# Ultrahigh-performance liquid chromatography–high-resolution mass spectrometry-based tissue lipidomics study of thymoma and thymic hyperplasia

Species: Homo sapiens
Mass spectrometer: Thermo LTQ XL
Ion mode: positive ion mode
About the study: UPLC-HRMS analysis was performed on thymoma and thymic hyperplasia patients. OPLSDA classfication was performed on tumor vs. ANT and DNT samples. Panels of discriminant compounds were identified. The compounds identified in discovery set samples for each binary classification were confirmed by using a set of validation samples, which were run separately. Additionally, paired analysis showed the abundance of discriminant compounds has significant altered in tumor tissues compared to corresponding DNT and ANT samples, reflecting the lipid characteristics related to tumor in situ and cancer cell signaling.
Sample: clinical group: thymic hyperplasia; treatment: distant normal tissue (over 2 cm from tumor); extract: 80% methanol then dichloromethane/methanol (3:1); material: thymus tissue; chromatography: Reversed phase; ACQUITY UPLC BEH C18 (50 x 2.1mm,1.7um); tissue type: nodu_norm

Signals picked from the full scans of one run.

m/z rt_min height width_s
121.122 14.86 5.4e5 6
648.630 14.88 3.4e5 13
132.102 14.91 1.2e5 54
121.122 14.93 5.5e5 5
102.127 14.95 7.2e5 4
482.954 14.95 1.7e5 7
536.576 15.01 1.8e5 6
102.127 15.06 8.0e5 5
103.111 15.14 1.2e5 4
121.122 15.16 5.7e5 11
177.034 15.16 1.5e5 12
102.127 15.18 8.2e5 17
103.111 15.21 1.2e5 7
102.127 15.24 8.2e5 4
121.122 15.24 5.8e5 4
634.649 15.28 4.8e4 6
103.111 15.29 1.2e5 4
710.629 15.31 5.2e4 9
102.127 15.33 8.4e5 12
736.645 15.33 7.3e4 7
103.111 15.34 1.2e5 6
650.645 15.38 1.4e5 5
121.122 15.39 6.0e5 12
177.034 15.39 1.4e5 73
118.086 15.44 1.3e5 13
174.160 15.44 1.2e5 82
189.102 15.46 5.0e4 67
102.127 15.49 8.4e5 10
103.111 15.49 1.3e5 8
102.127 15.51 8.3e5 3
121.122 15.53 5.9e5 4
121.122 15.59 6.6e5 14
132.102 15.59 1.2e5 5
102.127 15.61 8.7e5 9
118.086 15.63 1.3e5 11
138.055 15.64 9.8e4 129
406.330 15.68 2.8e5 163
103.111 15.68 1.3e5 5
738.661 15.71 8.8e4 7
116.143 15.71 6.8e4 235
102.091 15.73 7.6e4 161
121.122 15.74 7.0e5 11
764.678 15.74 2.3e5 7
792.708 15.74 7.5e4 6
816.709 15.81 2.6e5 7
790.692 15.81 9.0e4 11
844.739 15.81 6.8e4 9
102.127 15.82 8.7e5 21
121.122 15.86 6.6e5 4
118.086 15.89 1.3e5 10
132.102 15.89 1.3e5 42
842.724 15.89 1.2e5 8
121.122 15.91 7.5e5 7
103.111 15.91 1.5e5 17
894.758 15.94 4.9e5 9
922.786 15.94 1.1e5 9
880.718 15.94 6.8e4 18
868.740 15.96 1.2e5 13
102.127 15.99 8.6e5 6
121.122 16.01 7.1e5 5
102.127 16.02 8.9e5 4
121.122 16.06 7.1e5 5
118.086 16.06 1.3e5 15
102.127 16.07 8.8e5 8
766.694 16.09 3.0e5 7
138.055 16.09 8.7e4 12
792.710 16.12 8.4e5 9
818.726 16.14 1.0e6 12
103.111 16.14 1.7e5 13
121.122 16.17 8.6e5 11
873.773 16.17 1.2e5 11
844.742 16.19 1.4e6 11
121.122 16.20 7.6e5 4
896.774 16.23 3.0e6 11
924.803 16.23 5.5e5 11
901.724 16.23 8.0e4 13
917.699 16.23 7.1e4 13
870.758 16.25 3.0e6 9
920.769 16.25 7.2e4 15
121.122 16.27 8.5e5 3
875.710 16.27 7.7e4 11
891.683 16.27 5.8e4 11
102.127 16.28 8.2e5 5
103.111 16.30 1.9e5 11
780.707 16.30 4.6e4 14
806.723 16.35 5.0e4 18
858.755 16.36 6.8e4 9
102.127 16.38 8.2e5 9
922.787 16.39 3.1e5 7
794.726 16.43 1.0e6 9
102.127 16.44 6.6e5 4
851.710 16.44 7.2e4 7
768.707 16.44 5.9e4 13
867.684 16.44 5.6e4 6
825.694 16.44 5.0e4 9
121.122 16.46 9.4e5 4
876.788 16.46 5.0e4 8
846.758 16.47 4.9e6 11
820.742 16.47 3.0e6 10
872.774 16.50 1.7e7 8
898.788 16.50 9.2e6 9
121.122 16.50 1.1e6 7
100.090 16.50 1.8e5 10
877.725 16.52 2.1e5 14
919.713 16.52 8.7e4 14
903.739 16.52 8.0e4 16
926.818 16.53 7.2e5 14
103.111 16.53 2.0e5 18
893.699 16.53 1.4e5 13
872.746 16.53 8.3e4 9
121.122 16.59 1.1e6 10
860.772 16.62 3.4e5 6
834.756 16.62 1.7e5 11
950.816 16.62 5.7e4 11
782.723 16.62 4.9e4 13
102.127 16.64 7.9e5 7
924.802 16.66 5.0e5 12
886.786 16.66 1.4e5 8
808.740 16.66 1.4e5 15
132.102 16.66 1.4e5 59
102.127 16.73 6.9e5 5
874.828 16.75 1.0e5 3
822.757 16.76 3.1e6 10
100.091 16.76 6.9e5 5
100.202 16.76 4.9e5 5
874.790 16.78 3.2e7 8
900.804 16.78 1.4e7 10
848.774 16.78 8.9e6 9
100.091 16.78 8.0e5 10
100.314 16.78 2.2e5 12
875.824 16.78 1.3e5 6
283.742 16.78 6.0e4 13
198.273 16.78 4.8e4 8
218.700 16.78 4.6e4 8
121.122 16.81 1.2e6 4
926.817 16.81 3.9e5 14
103.111 16.81 2.1e5 9
796.740 16.81 1.1e5 13
874.851 16.81 5.8e4 9
102.127 16.82 7.3e5 4
100.202 16.82 4.1e5 7
879.741 16.82 2.3e5 15
895.714 16.82 1.5e5 14
905.754 16.82 1.0e5 15
921.729 16.82 7.6e4 15
102.091 16.85 1.3e5 104
853.726 16.85 5.7e4 16
121.122 16.87 1.1e6 5
102.127 16.87 6.9e5 4
121.122 16.90 1.2e6 12
100.091 16.90 3.3e5 5
103.111 16.90 2.2e5 4
862.788 16.91 3.3e5 8
888.802 16.91 2.7e5 7
836.771 16.91 2.2e5 10
810.755 16.91 7.7e4 14
102.127 16.96 7.8e5 13
177.034 16.96 1.0e5 55
100.426 17.00 2.6e5 4
876.805 17.05 1.8e7 8
902.820 17.05 9.5e6 10
850.789 17.05 3.8e6 8
928.833 17.05 6.5e5 11
100.315 17.05 5.5e5 10
100.538 17.05 1.6e5 10
897.730 17.05 1.0e5 14
121.122 17.06 1.3e6 12
930.848 17.06 5.7e5 13
881.756 17.06 1.8e5 14
923.745 17.06 6.7e4 14
824.771 17.08 9.9e4 12
907.770 17.08 8.6e4 15
122.125 17.11 8.0e4 56
102.127 17.16 8.5e5 7
890.817 17.17 1.4e5 8
864.803 17.19 8.1e4 10
121.122 17.20 1.2e6 16
103.111 17.26 2.3e5 5
904.835 17.31 2.9e6 10
121.122 17.31 1.1e6 5
932.864 17.31 3.6e5 8
100.539 17.31 1.7e5 7
100.650 17.31 1.0e5 8
879.822 17.33 6.4e5 7
909.787 17.33 6.1e4 11
925.761 17.33 4.5e4 9
102.127 17.36 9.0e5 4
102.127 17.39 9.5e5 4
103.111 17.39 2.3e5 7
102.127 17.46 1.0e6 3
132.102 17.46 1.3e5 13
121.122 17.49 1.1e6 5
103.111 17.49 2.4e5 5
102.127 17.50 9.6e5 5
116.143 17.50 7.9e4 33
121.122 17.52 1.0e6 4
132.102 17.52 1.1e5 7
102.127 17.57 9.9e5 5
138.055 17.57 1.1e5 54
102.127 17.62 9.5e5 4
121.122 17.65 1.1e6 11
103.111 17.65 2.5e5 15
174.160 17.65 1.6e5 100
189.102 17.65 6.3e4 35
102.127 17.67 1.0e6 5
132.102 17.67 1.2e5 10
121.122 17.72 1.1e6 4
121.122 17.75 1.2e6 5
102.127 17.80 1.0e6 11
121.122 17.83 1.2e6 10
102.127 17.88 1.1e6 7
121.122 17.96 1.2e6 4
102.127 17.96 9.8e5 4
